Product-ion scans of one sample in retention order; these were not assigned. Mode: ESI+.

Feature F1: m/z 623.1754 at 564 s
strong (>30%): 545.2531 546.2545 573.2440 605.2737
medium (5-30%): 476.2086 485.2291 503.2395 547.2574 550.2513 564.2643 574.2493 606.2723 620.4039 621.4166

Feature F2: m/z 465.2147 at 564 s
strong (>30%): 242.2845 409.2263 410.2385 463.2891
medium (5-30%): 128.9503 139.0744 173.1137 218.1286 331.2557 332.8185 409.2970 423.3110 445.3645 463.1781

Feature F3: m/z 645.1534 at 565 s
strong (>30%): 226.9490 499.2156 537.2260 568.2382 573.2599 585.2429 586.2623 595.2381 613.2354 627.2518 628.2529 643.4397
medium (5-30%): 249.0612 567.2332

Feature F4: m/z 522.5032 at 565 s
strong (>30%): 213.9863 215.9851 270.3161 465.5302 478.2249 480.2305
medium (5-30%): 184.8910 214.9877 242.1791 289.1931 369.7562 479.2275 505.2220 520.3358

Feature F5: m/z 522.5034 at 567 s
strong (>30%): 478.2296
medium (5-30%): 197.0419 215.9863 219.1089 261.0056 388.8526 398.2391 438.3240 455.2773 464.5165 494.2454 503.4625 520.2851 520.3595

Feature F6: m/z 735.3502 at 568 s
strong (>30%): 133.0866 186.1365 249.1497 341.2537 363.2205 454.3183 538.8381 552.0354 563.8416 567.3623 676.3861 687.4129 732.5206 733.4539

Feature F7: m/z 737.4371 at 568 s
strong (>30%): 735.4901
medium (5-30%): 279.1617 315.1924 317.1100 401.9368 414.8683 437.2668 566.8889 691.4142 711.4496 718.4619 734.2277 734.4622 735.3954

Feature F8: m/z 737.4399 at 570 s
strong (>30%): 183.0785 200.0920 298.9137 457.3275 511.2057 659.4203 663.8065 670.6121 702.8536 734.3290 734.4624 734.6229 735.3688 735.4762

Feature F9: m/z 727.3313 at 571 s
strong (>30%): 150.0560 285.2275 393.2350 395.1272 397.8279 467.5513 472.9102 597.4230 658.3937 658.6132 659.4254 711.3890 725.4163 725.5546

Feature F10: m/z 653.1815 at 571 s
strong (>30%): 158.9640 337.2581 362.9207 377.0951 449.2674 516.3296 549.2788 588.4016 609.3094 610.3047 649.4360 651.2414 651.3140 651.3955

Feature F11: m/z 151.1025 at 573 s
strong (>30%): 134.0948 135.1029 136.1055
medium (5-30%): 64.9596 68.0096 103.0553 103.1058 106.0594 108.9195 120.0784 121.0809 122.0981 137.0963 149.1049

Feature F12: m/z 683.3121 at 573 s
strong (>30%): 133.1046 265.1521 295.1791 319.1425 325.2104 374.2386 413.1059 413.7937 430.9090 504.2384 543.0157 618.2532 681.3792 683.3145

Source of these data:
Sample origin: Cyanobacteria
Instrument: maXis
Preparation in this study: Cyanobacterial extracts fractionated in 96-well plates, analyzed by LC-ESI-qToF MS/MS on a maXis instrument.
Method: LC-ESI-qToF MS/MS, maXis
Project: Cyanobacteria
Repository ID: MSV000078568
